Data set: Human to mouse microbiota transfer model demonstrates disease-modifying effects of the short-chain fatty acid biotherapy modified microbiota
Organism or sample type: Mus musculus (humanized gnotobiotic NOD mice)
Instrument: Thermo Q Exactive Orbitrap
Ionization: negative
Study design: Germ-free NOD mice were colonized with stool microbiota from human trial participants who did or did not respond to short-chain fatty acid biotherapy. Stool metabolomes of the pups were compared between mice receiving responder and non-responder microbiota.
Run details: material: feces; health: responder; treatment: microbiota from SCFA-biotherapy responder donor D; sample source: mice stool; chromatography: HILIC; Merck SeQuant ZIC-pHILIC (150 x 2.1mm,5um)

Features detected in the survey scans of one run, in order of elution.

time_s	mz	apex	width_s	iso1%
358	530.2790	2.6e6	9	37
358	225.1133	2.0e6	8	-
358	243.1132	1.8e6	10	40
358	267.0510	1.7e6	32	-
358	223.0612	1.3e6	35	-
358	289.1113	1.2e6	6	-
358	281.1390	1.1e6	12	-
358	193.0504	9.1e5	9	-
358	297.0973	8.0e5	13	-
358	209.0455	7.9e5	12	-
358	379.1027	7.8e5	11	-
358	157.0868	7.6e5	6	-
358	367.1023	7.4e5	12	-
358	309.0976	7.2e5	12	-
358	201.0768	7.2e5	11	-
358	266.1033	7.0e5	10	-
358	135.0451	6.7e5	40	-
358	150.0195	6.6e5	12	-
358	446.1556	6.0e5	9	-
358	258.1549	5.8e5	11	-
358	393.1932	5.6e5	15	-
358	163.0400	5.3e5	5	-
358	181.0505	5.3e5	42	-
358	554.2824	5.2e5	6	-
358	301.2016	5.2e5	7	-
358	341.1966	5.2e5	8	-
358	353.0873	5.0e5	13	-
358	153.0558	4.9e5	8	-
358	547.2776	4.7e5	10	-
358	312.1077	4.5e5	25	-
358	361.1397	4.4e5	14	-
358	288.6194	4.4e5	19	-
358	421.2596	4.3e5	5	-
358	345.1346	4.2e5	11	-
358	249.0426	4.1e5	22	-
358	288.0551	4.0e5	18	-
358	271.1079	3.9e5	10	-
358	408.1483	3.9e5	5	-
358	278.0672	3.9e5	16	-
358	312.1572	3.8e5	7	-
358	216.0876	3.5e5	23	-
359	345.2285	2.8e6	7	23
359	359.2070	2.5e6	9	18
359	179.0348	2.5e6	11	-
359	114.0559	2.3e6	9	-
359	248.0929	2.1e6	6	-
359	277.1222	1.9e6	7	-
359	250.0720	1.9e6	10	-
359	637.3088	1.7e6	10	33
359	250.1574	1.6e6	11	42
359	257.0677	1.6e6	16	-
359	423.2748	1.5e6	10	25
359	203.0561	1.4e6	15	-
359	256.0818	1.3e6	10	-
359	293.1508	1.2e6	12	-
359	253.1081	1.2e6	8	-
359	381.1936	1.2e6	7	-
359	427.2335	1.1e6	7	-
359	225.0768	1.1e6	26	-
359	325.0930	1.1e6	16	-
359	231.0509	1.0e6	12	-
359	196.0937	1.0e6	9	-
359	242.1059	9.9e5	11	-
359	307.0837	9.8e5	16	-
359	235.0612	9.0e5	11	-
359	297.6168	8.8e5	10	-
359	308.1131	8.8e5	21	-
359	271.1551	8.7e5	12	-
359	243.0513	8.3e5	9	-
359	387.1547	8.0e5	9	-
359	297.0612	8.0e5	15	-
359	393.2856	7.9e5	6	-
359	390.1670	7.8e5	9	-
359	276.0877	7.8e5	8	-
359	387.1074	7.7e5	11	-
359	329.1025	7.3e5	10	-
359	320.1136	7.0e5	11	-
359	343.1024	6.9e5	28	-
359	322.1287	6.6e5	10	-
359	183.0661	6.2e5	16	-
359	263.1288	6.2e5	11	-
359	289.0861	6.2e5	5	-
359	327.1046	6.0e5	12	-
359	385.1134	6.0e5	13	-
359	197.0455	6.0e5	64	-
359	197.0819	5.9e5	18	-
359	242.0492	5.7e5	5	-
359	118.9040	5.6e5	6	-
359	152.0352	5.5e5	13	-
359	389.1643	5.5e5	8	-
359	394.1138	5.4e5	13	-
359	232.1188	5.4e5	19	-
359	235.1181	5.3e5	12	-
359	285.1331	5.2e5	26	-
359	528.2628	5.2e5	6	-
359	175.0976	5.2e5	16	-
359	298.0932	5.1e5	12	-
359	477.1975	5.0e5	9	-
359	361.0929	4.8e5	15	-
359	313.0926	4.6e5	28	-
359	241.1444	4.6e5	16	-
359	218.0467	4.5e5	33	-
359	367.2120	4.5e5	24	-
359	244.1181	4.5e5	11	-
359	202.1085	4.3e5	17	-
359	352.1038	4.2e5	25	-
359	199.1087	4.2e5	10	-
359	363.0717	4.2e5	10	-
359	297.1458	4.2e5	7	-
359	342.1142	4.2e5	9	-
359	168.0665	4.2e5	14	-
359	229.1082	4.1e5	16	-
359	327.1363	4.0e5	9	-
359	187.0976	3.9e5	24	-
359	449.1083	3.8e5	4	-
359	291.0867	3.3e5	25	-
360	254.1030	2.8e6	7	-
360	295.0822	2.7e6	8	-
360	227.0562	2.3e6	39	-
360	224.0928	2.2e6	9	-
360	294.0980	1.7e6	20	-
360	353.1720	1.7e6	10	24
360	208.0613	1.6e6	7	-
360	256.1188	1.6e6	41	-
360	378.1189	1.5e6	8	-
360	361.2230	1.5e6	15	-
360	311.0775	1.3e6	11	-
360	263.0704	1.1e6	7	-
360	367.1499	1.1e6	7	-
360	194.0782	1.0e6	7	-
360	285.0602	1.0e6	16	-
360	594.2413	1.0e6	22	51
360	393.1665	1.0e6	8	-
360	247.1191	1.0e6	23	-
360	341.0872	1.0e6	14	-
360	240.0875	9.5e5	15	-
360	540.2555	9.4e5	8	42
360	243.1602	9.2e5	7	-
360	201.1134	8.8e5	8	-
360	306.0979	8.7e5	18	-
360	243.0882	8.5e5	21	-
360	213.0769	8.1e5	38	-
360	290.1360	7.4e5	11	-
360	269.1020	7.4e5	9	-
360	283.0819	7.3e5	19	-
360	305.6265	7.2e5	13	-
360	592.2247	7.1e5	10	-
360	229.1193	7.1e5	5	-
360	322.0929	7.0e5	17	-
360	174.0229	6.8e5	6	-
360	254.0666	6.5e5	15	-
360	273.1347	6.4e5	10	-
360	261.1356	6.3e5	6	-
360	304.0831	6.3e5	15	-
360	279.1232	6.2e5	13	-
360	423.1764	6.0e5	9	-
360	326.1366	5.9e5	7	-
360	226.1082	5.8e5	8	-
360	127.0764	5.7e5	10	-
360	316.1873	5.7e5	10	-
360	212.0563	5.4e5	29	-
360	261.1128	5.4e5	7	-
360	335.1257	5.3e5	10	-
360	357.1912	5.3e5	10	-
360	366.1185	5.0e5	20	-
360	339.1073	4.9e5	27	-
360	213.0406	4.7e5	29	-
360	389.1921	4.7e5	6	-
360	284.0778	4.6e5	7	-
360	268.1188	4.6e5	17	-
360	215.0925	4.5e5	18	-
360	351.2173	4.3e5	15	-
360	362.1243	4.3e5	12	-
360	206.0820	4.3e5	15	-
360	137.0607	4.3e5	22	-
360	401.2173	4.2e5	12	-
360	515.2992	4.2e5	10	-
360	116.9069	4.1e5	8	-
360	164.0717	4.0e5	12	-
360	355.1026	4.0e5	29	-
360	182.0283	3.9e5	25	-
360	211.0812	3.9e5	10	-
360	345.1668	3.9e5	10	-
360	380.1348	3.9e5	19	-
360	140.0352	3.8e5	25	-
360	337.1405	3.8e5	9	-
360	281.1024	3.7e5	5	-
360	164.0353	3.6e5	15	-
360	186.1135	3.6e5	13	-
360	173.0819	3.4e5	21	-
360	271.1307	3.3e5	15	-
360	338.0888	3.2e5	36	-
360	165.0556	2.5e6	17	-
360	187.0611	2.4e6	12	-
360	284.1256	2.2e6	39	-
360	238.0720	1.7e6	13	-
360	125.0243	1.4e6	25	-
360	245.0668	1.1e6	30	-
360	211.0613	9.6e5	30	-
360	259.0828	9.4e5	14	-
360	217.1080	9.1e5	20	-
360	349.2012	9.1e5	11	-
360	222.0771	8.0e5	15	-
360	348.1085	7.9e5	9	-
360	234.0773	7.5e5	14	-
360	259.1300	7.5e5	13	-
360	395.0977	7.4e5	18	-
360	260.1139	7.3e5	16	-
360	169.0505	7.3e5	45	-
360	180.0665	7.2e5	10	-
360	258.0980	6.7e5	10	-
360	265.1447	6.7e5	11	-
360	123.0450	6.5e5	31	-
360	252.1353	5.7e5	15	-
360	262.0724	5.6e5	27	-
360	266.0669	5.3e5	17	-
360	199.0977	5.2e5	12	-
360	241.1080	5.2e5	13	-
360	258.0802	5.1e5	5	-
360	365.0868	4.7e5	17	-
360	351.1080	4.5e5	14	-
360	334.1296	4.5e5	12	-
360	241.1194	4.5e5	9	-
360	137.0244	4.2e5	9	-
360	265.1197	3.9e5	16	-
360	141.0557	3.8e5	10	-
360	178.0510	3.7e5	20	-
360	288.1557	3.3e5	26	-
360	231.0874	3.3e5	17	-
360	377.2178	3.2e5	19	-
361	229.0717	2.3e6	29	-
361	186.0770	1.9e6	15	-
361	264.0875	1.8e6	69	-
361	241.0716	1.5e6	28	-
361	190.0544	1.5e6	66	-
361	287.0775	1.5e6	29	-
361	217.0717	1.4e6	24	-
361	199.0612	1.3e6	35	-
361	299.1492	9.4e5	15	-
361	151.0399	8.3e5	38	-
361	347.1359	8.3e5	18	-
361	192.0665	8.0e5	13	-
361	255.0180	7.8e5	22	-
361	242.0665	7.8e5	53	-
361	235.0281	7.7e5	24	-
361	225.0405	6.9e5	25	-
361	350.1241	6.9e5	24	-
361	248.0582	6.5e5	13	-
361	212.0927	6.4e5	14	-
361	139.0400	5.9e5	21	-
361	167.0349	5.5e5	55	-
361	230.1032	5.3e5	20	-
361	233.0929	5.1e5	8	-
361	205.0715	4.3e5	15	-
361	227.1387	4.1e5	18	-
361	363.1800	3.6e5	12	-
361	193.0171	3.6e5	20	-
361	247.0822	3.5e5	23	-
361	159.0298	3.3e5	27	-
361	125.0607	3.2e5	10	-
362	215.0487	1.7e6	71	-
362	244.0824	1.2e6	16	-
362	221.0455	9.9e5	28	-
362	210.0770	9.8e5	89	-
362	226.0719	8.8e5	28	-
362	228.0875	7.6e5	18	-
362	365.1350	6.9e5	20	-
362	286.0928	6.3e5	24	-
362	285.0974	5.8e5	16	-
362	215.1400	5.1e5	9	-
362	299.0754	4.9e5	23	-
362	331.1512	4.7e5	9	-
362	324.0802	4.7e5	34	-
362	155.0350	4.2e5	10	-
362	143.0349	3.9e5	18	-
362	322.1422	3.7e5	6	-
364	189.0767	1.1e6	67	-
364	393.0822	3.6e5	36	-
364	302.1717	3.5e5	19	-
365	250.1082	3.1e5	15	-
366	194.0489	1.1e6	21	-
366	224.0564	4.6e5	42	-
366	170.0822	3.7e5	25	-
367	198.0770	1.4e6	69	-
367	272.0769	3.7e5	12	-
367	150.0559	3.1e5	43	-
368	310.0924	1.2e6	30	-
368	231.1347	8.9e5	69	-
368	268.9982	4.2e5	10	-
368	125.8997	4.0e5	26	-
369	149.0277	2.0e6	41	-
369	173.0454	6.4e5	69	-
369	102.0640	4.8e5	25	-
369	389.1237	3.6e5	64	-
369	380.0989	3.5e5	56	-
370	188.0351	5.0e5	44	-
370	271.0711	4.2e5	11	-
370	184.0614	2.5e6	83	12
370	341.1464	4.3e5	12	-
371	353.0490	5.1e5	25	-
371	314.1369	4.3e5	19	-
371	283.0945	3.7e5	25	-
371	222.0885	3.7e5	30	-
372	315.1238	2.2e6	65	23
372	121.0294	1.4e6	35	-
380	100.9855	1.8e6	148	-
383	241.0830	1.9e6	72	-
390	277.0592	3.8e5	56	-
392	126.0389	3.4e5	69	-
392	94.9805	1.4e6	21	-
394	256.0648	1.8e6	5	-
394	257.1389	1.5e6	6	-
394	250.0721	1.1e6	7	-
394	263.0703	3.3e5	8	-
395	131.0713	2.2e6	5	-
395	237.0405	2.0e6	9	10
395	295.6090	6.6e5	12	-
395	305.1256	3.3e5	9	-
395	174.0229	3.3e5	9	-
395	127.0764	3.2e5	6	-
396	293.1510	5.8e5	14	-
396	353.1717	5.3e5	12	-
398	282.0617	1.1e6	60	-
399	202.0179	4.0e5	18	-
400	144.9754	8.7e5	135	-
401	108.9961	4.2e5	83	-
401	228.0507	3.3e5	65	-
402	161.0818	3.4e5	90	-
409	176.0387	3.1e5	30	-
419	188.0928	3.4e5	91	-
426	94.9805	1.3e6	11	-
434	166.0543	7.3e5	57	-
436	94.9805	1.4e6	10	-
440	106.0410	2.7e6	4	-
440	94.9805	1.4e6	5	-
441	135.9709	1.4e6	17	-
443	403.2696	3.8e5	14	-
444	94.9805	1.6e6	14	-
445	221.1546	3.7e5	43	-
445	496.2680	3.7e5	22	-
445	284.2676	3.3e5	16	-
445	515.1218	3.2e5	23	-
446	155.1077	5.9e5	14	-
446	299.0561	3.1e5	14	-
447	311.2225	5.1e5	16	-
447	315.0984	3.2e5	14	-
448	482.2524	5.6e5	17	-
449	293.1757	2.6e6	40	-
449	460.2443	4.2e5	13	-
449	199.1702	3.8e5	32	-
450	289.6298	1.1e6	16	-
450	143.1076	6.8e5	35	-
450	489.3032	3.2e5	8	-
451	106.0409	2.4e6	5	-
451	514.3259	2.3e6	17	24
451	911.5006	4.8e5	4	-
451	107.0362	4.2e5	8	-
451	129.0921	3.6e5	6	-
452	487.3057	1.3e6	13	-
452	154.9807	5.4e5	24	-
452	207.0301	3.9e5	6	-
452	91.0220	3.1e5	5	-
453	526.3664	9.4e5	6	-
453	593.3334	9.2e5	5	-
453	137.0242	8.8e5	5	-
453	340.1192	7.7e5	5	-
453	504.3404	7.7e5	8	-
453	351.0719	5.8e5	3	-
453	281.6326	4.3e5	8	-
454	114.9361	3.0e6	9	-
454	116.9344	1.3e6	10	-
454	649.3454	9.2e5	9	-
454	221.0124	8.5e5	8	-
454	583.2925	8.2e5	5	-
454	227.0712	6.5e5	7	-
454	265.0380	5.4e5	4	-
454	331.6240	4.9e5	4	-
454	327.0510	4.4e5	5	-
455	317.6409	2.9e6	4	61
455	295.1557	2.4e6	9	-
455	455.1008	1.8e6	5	-
455	591.3181	1.7e6	5	-
455	485.3265	1.2e6	9	-
455	941.5090	1.2e6	5	68
455	248.0932	8.8e5	5	-
455	125.8997	8.4e5	4	-
455	406.2676	8.1e5	3	-
455	170.9757	8.1e5	5	-
455	152.0715	6.4e5	5	-
456	349.1402	2.8e6	9	-
456	225.1133	2.0e6	3	-
456	611.2547	2.0e6	4	-
456	264.1384	1.9e6	4	-
456	503.3365	1.9e6	13	-
456	154.0872	1.6e6	6	-
456	123.9019	1.6e6	5	-
456	595.7691	1.3e6	4	-
456	243.1711	9.2e5	6	-
456	164.1131	2.5e6	8	-
456	164.0480	2.1e6	8	-
